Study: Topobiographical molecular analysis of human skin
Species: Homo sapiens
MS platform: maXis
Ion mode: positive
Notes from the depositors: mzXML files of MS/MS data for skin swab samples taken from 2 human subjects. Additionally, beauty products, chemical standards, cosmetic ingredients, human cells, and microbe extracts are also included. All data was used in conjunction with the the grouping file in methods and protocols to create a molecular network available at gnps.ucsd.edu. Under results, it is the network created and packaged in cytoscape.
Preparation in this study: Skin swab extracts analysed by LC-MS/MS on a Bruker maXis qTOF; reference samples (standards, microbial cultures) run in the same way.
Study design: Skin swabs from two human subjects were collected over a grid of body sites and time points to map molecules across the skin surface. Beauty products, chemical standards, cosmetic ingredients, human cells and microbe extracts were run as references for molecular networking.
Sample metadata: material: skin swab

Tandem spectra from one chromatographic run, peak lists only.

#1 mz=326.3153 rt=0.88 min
mz,intensity
101.058,66
109.101,66
111.116,69
123.116,91
177.165,79
179.182,69
215.201,94
263.079,69
267.268,173
268.274,91
285.278,999
286.280,179
303.285,411
304.288,79

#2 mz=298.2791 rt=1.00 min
mz,intensity
97.103,82
103.075,153
111.115,143
117.092,78
123.119,133
131.113,85
137.140,92
149.133,88
173.156,129
221.227,82
239.235,333
257.248,999
258.248,299
275.256,241

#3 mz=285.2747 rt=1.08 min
mz,intensity
97.063,827
103.075,689
111.076,723
111.115,964
117.096,689
129.085,930
135.121,792
141.089,999
181.156,723
185.153,758
201.183,723
201.890,758
202.185,792
205.189,895

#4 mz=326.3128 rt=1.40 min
mz,intensity
95.088,63
109.103,74
115.074,66
123.117,169
149.133,63
153.126,57
206.938,57
208.985,60
247.240,66
249.261,69
267.269,240
285.278,999
286.281,177
303.284,240

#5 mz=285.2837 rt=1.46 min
mz,intensity
95.085,878
111.076,561
113.097,585
113.129,561
121.101,926
123.116,634
125.094,853
137.087,561
191.170,731
195.178,926
201.910,634
202.189,999
238.220,658
242.979,585

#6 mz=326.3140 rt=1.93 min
mz,intensity
95.084,98
107.087,111
109.103,166
117.094,90
133.089,85
167.170,90
215.196,115
248.254,85
268.264,107
285.280,999
285.326,166
286.278,222
303.291,128
304.288,90

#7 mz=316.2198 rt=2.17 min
mz,intensity
105.034,60
110.106,57
149.057,68
171.069,71
171.099,999
194.973,54
255.918,60
276.962,54

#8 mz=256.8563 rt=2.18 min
mz,intensity
97.060,510
102.088,449
113.095,571
126.056,489
135.113,489
145.051,428
181.157,530
188.097,530
193.135,999
215.088,550
219.080,571
223.819,510
232.159,591
234.172,530

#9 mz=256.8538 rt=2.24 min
mz,intensity
101.020,179
102.092,196
108.051,188
117.997,214
128.106,179
145.051,265
164.171,188
167.144,179
173.151,333
193.134,572
194.138,231
198.932,196
232.926,188
256.852,999

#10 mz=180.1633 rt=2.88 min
mz,intensity
101.040,66
101.097,110
107.070,582
110.048,66
119.056,142
126.044,167
128.059,182
131.038,64
141.065,114
145.017,112
154.075,360
163.028,183
163.131,999
164.136,77

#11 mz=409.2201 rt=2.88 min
mz,intensity
113.028,74
131.036,125
149.043,100
157.049,72
167.054,72
175.065,79
185.112,64
219.091,91
247.086,999
248.091,98
249.088,62
265.096,397
266.098,100
363.204,123

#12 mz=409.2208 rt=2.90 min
mz,intensity
111.009,60
113.027,186
131.037,119
147.029,65
175.063,173
185.120,81
193.075,89
201.079,58
219.091,81
247.083,999
248.087,90
265.095,336
266.097,125
363.208,98

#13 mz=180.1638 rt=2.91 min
mz,intensity
101.095,159
107.070,799
110.048,107
119.055,193
126.043,195
128.059,166
129.023,116
141.067,111
145.121,132
154.075,395
163.025,175
163.132,999
164.135,100
175.064,120

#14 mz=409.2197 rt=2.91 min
mz,intensity
113.026,175
129.019,58
131.038,152
147.030,81
149.049,107
167.057,68
185.110,107
193.069,71
247.084,999
251.024,81
265.095,441
266.097,152
363.205,107
389.208,62

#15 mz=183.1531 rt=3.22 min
mz,intensity
97.969,151
113.963,131
123.039,106
128.049,136
139.110,101
141.957,121
143.942,111
145.109,101
154.125,106
155.131,126
156.138,999
156.974,101
157.135,177
163.114,111

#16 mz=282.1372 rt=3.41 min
mz,intensity
105.038,56
129.094,70
149.135,62
185.015,56
195.912,53
210.090,53
223.093,999
224.096,140
225.092,90
241.105,53
250.068,53

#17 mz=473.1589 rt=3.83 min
mz,intensity
117.001,101
160.992,249
179.002,200
197.011,180
199.004,89
215.022,127
233.032,91
279.053,304
280.058,160
296.060,68
297.062,999
298.067,266
299.073,109
315.075,170

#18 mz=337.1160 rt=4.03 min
mz,intensity
173.090,220
197.013,190
199.013,230
239.984,380
241.117,230
251.056,190
257.967,220
270.133,190
279.055,370
295.032,190
297.060,999
298.062,190
316.054,200
332.068,140

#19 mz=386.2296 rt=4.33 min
mz,intensity
189.091,178
201.075,158
219.087,154
237.101,363
258.073,284
260.116,501
278.127,565
319.041,182
343.152,209
345.193,332
363.205,999
364.201,276
367.171,237
379.177,178

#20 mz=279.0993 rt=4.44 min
mz,intensity
135.000,740
173.017,814
178.996,814
201.042,851
202.054,740
213.922,740
213.949,888
214.013,740
238.073,814
247.015,740
249.100,740
254.952,999
258.073,592
277.151,814

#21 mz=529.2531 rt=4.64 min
mz,intensity
199.092,522
382.049,454
439.178,341
440.162,999
441.130,590
441.190,363
487.099,522
504.117,500
527.271,636

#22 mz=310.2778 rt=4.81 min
mz,intensity
123.041,799
141.132,666
163.116,632
211.988,699
225.101,666
237.115,999
255.127,632
263.131,699
266.888,766
271.263,666

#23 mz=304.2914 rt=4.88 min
mz,intensity
97.992,256
99.054,397
129.027,243
202.130,269
202.897,243
221.929,295
226.918,256
256.263,999
262.924,256
302.205,320

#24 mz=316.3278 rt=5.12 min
mz,intensity
97.101,615
105.030,487
106.087,487
122.059,563
149.059,999
244.801,538
263.238,333
274.131,538
274.951,487
293.123,538

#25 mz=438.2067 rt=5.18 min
mz,intensity
119.084,612
129.054,741
135.081,999
171.100,741
173.153,612
201.111,966
238.075,838
304.101,870
304.869,644
369.130,676
398.029,612
400.874,676
418.206,773
418.881,676

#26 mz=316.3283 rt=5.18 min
mz,intensity
106.088,918
140.003,594
149.058,999
173.072,513
191.020,729
193.085,540
195.112,540
215.082,567
219.089,513
226.071,594
245.100,648
269.255,513
276.100,594
293.075,513

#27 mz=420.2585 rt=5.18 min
mz,intensity
101.059,23
111.044,40
119.083,14
129.056,36
191.109,18
201.111,85
251.131,20
255.163,19
273.162,17
401.217,999
402.219,262
403.224,47
404.229,15
417.179,14

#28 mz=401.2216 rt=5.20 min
mz,intensity
107.049,49
111.043,98
121.064,54
147.062,49
191.112,54
201.113,196
209.123,54
233.111,54
247.133,58
251.142,63
266.963,51
273.168,51
358.073,51
401.218,999

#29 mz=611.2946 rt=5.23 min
mz,intensity
105.034,123
177.090,204
178.096,65
226.084,54
257.070,69
275.081,117
345.100,66
361.094,85
379.104,144
403.139,65
414.178,999
414.682,450
415.184,104
433.151,52

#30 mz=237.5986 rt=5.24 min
mz,intensity
105.033,146
141.022,77
160.988,67
166.998,55
185.009,152
199.063,67
203.020,142
217.075,60
218.091,60
226.085,999
227.085,69
228.078,77
235.093,58
236.095,67

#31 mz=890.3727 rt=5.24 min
mz,intensity
177.090,187
251.060,97
257.068,134
345.096,129
346.098,126
361.100,231
363.111,100
379.104,376
380.111,150
449.123,92
496.148,999
497.155,410
498.149,118
500.143,103

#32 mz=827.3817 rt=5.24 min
mz,intensity
111.043,77
135.076,68
177.091,115
186.025,74
195.097,71
197.010,71
245.894,68
412.241,89
417.186,358
433.160,999
434.169,219
435.168,133
439.158,83
466.131,71

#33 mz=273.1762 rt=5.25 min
mz,intensity
101.062,263
111.044,999
112.045,137
129.054,982
130.058,109
137.094,120
183.102,348
184.101,228
201.077,120
201.112,948
202.112,126
203.033,143
226.086,120
257.238,137

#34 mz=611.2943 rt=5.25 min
mz,intensity
105.031,85
177.091,153
178.091,64
257.067,103
273.170,53
275.078,137
363.105,70
379.107,137
403.145,51
414.178,999
414.680,318
415.181,143
415.680,53
433.152,56

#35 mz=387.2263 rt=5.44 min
mz,intensity
117.071,81
130.080,75
135.080,130
136.090,78
147.085,114
158.069,114
173.094,149
191.105,999
192.107,256
237.148,490
238.155,208
297.143,97
308.120,84
323.170,78

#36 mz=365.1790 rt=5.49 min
mz,intensity
121.064,323
136.018,369
147.050,308
186.017,323
201.108,446
202.070,338
232.083,369
241.071,246
257.070,999
275.082,830
304.938,338
323.159,354
323.670,323
343.881,323

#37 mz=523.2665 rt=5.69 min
mz,intensity
105.031,188
106.037,108
111.043,159
177.090,999
178.094,137
195.099,79
201.112,505
202.112,87
323.163,87
377.193,743
378.194,141
401.213,126
498.486,83
507.499,87

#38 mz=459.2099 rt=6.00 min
mz,intensity
89.942,423
105.036,999
171.094,307
182.111,403
187.974,442
221.905,365
237.147,749
283.847,423
353.814,365
418.055,384
420.848,365
457.259,538

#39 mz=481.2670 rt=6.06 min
mz,intensity
105.032,869
114.974,825
135.078,869
142.059,912
185.115,565
226.203,825
268.788,956
282.813,825
312.013,825
318.696,912
325.996,999
396.143,912
456.201,956
479.246,869

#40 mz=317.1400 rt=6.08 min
mz,intensity
105.034,699
123.011,260
160.989,230
167.002,419
177.091,999
185.012,210
239.051,360
241.830,220
257.077,719
259.089,300
275.079,629
275.182,230
281.100,260
315.173,240

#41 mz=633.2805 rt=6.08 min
mz,intensity
135.000,903
339.948,999
462.682,903
543.172,999
602.973,903

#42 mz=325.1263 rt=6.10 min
mz,intensity
105.034,432
123.042,143
135.115,126
163.070,118
177.092,999
178.093,184
198.038,114
238.997,102
265.098,106
266.090,118
267.268,212
273.169,200
285.274,436
286.279,130

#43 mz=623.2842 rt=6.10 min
mz,intensity
177.090,154
201.111,219
272.031,118
317.126,118
326.131,142
350.878,118
470.158,118
473.142,118
475.145,177
498.267,136
505.314,124
596.731,118
619.296,520
620.299,999

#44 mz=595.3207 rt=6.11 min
mz,intensity
105.033,269
111.044,98
177.090,999
178.095,179
183.100,80
201.113,134
273.168,339
274.173,77
377.194,557
378.199,131
401.215,552
402.216,110
473.271,238
577.299,165

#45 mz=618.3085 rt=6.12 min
mz,intensity
101.059,400
105.033,305
111.045,621
129.053,221
161.095,242
177.092,231
178.095,231
201.113,347
275.083,231
399.189,273
601.320,999
602.323,526
615.397,242
616.690,242

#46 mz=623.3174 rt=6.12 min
mz,intensity
93.070,527
130.058,555
183.100,610
224.099,555
301.183,527
328.128,638
350.825,694
369.162,416
603.323,999
619.300,527

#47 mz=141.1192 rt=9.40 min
mz,intensity
100.111,193
112.087,999
113.087,348
115.963,183
116.967,174
118.973,211
121.038,193
128.962,211
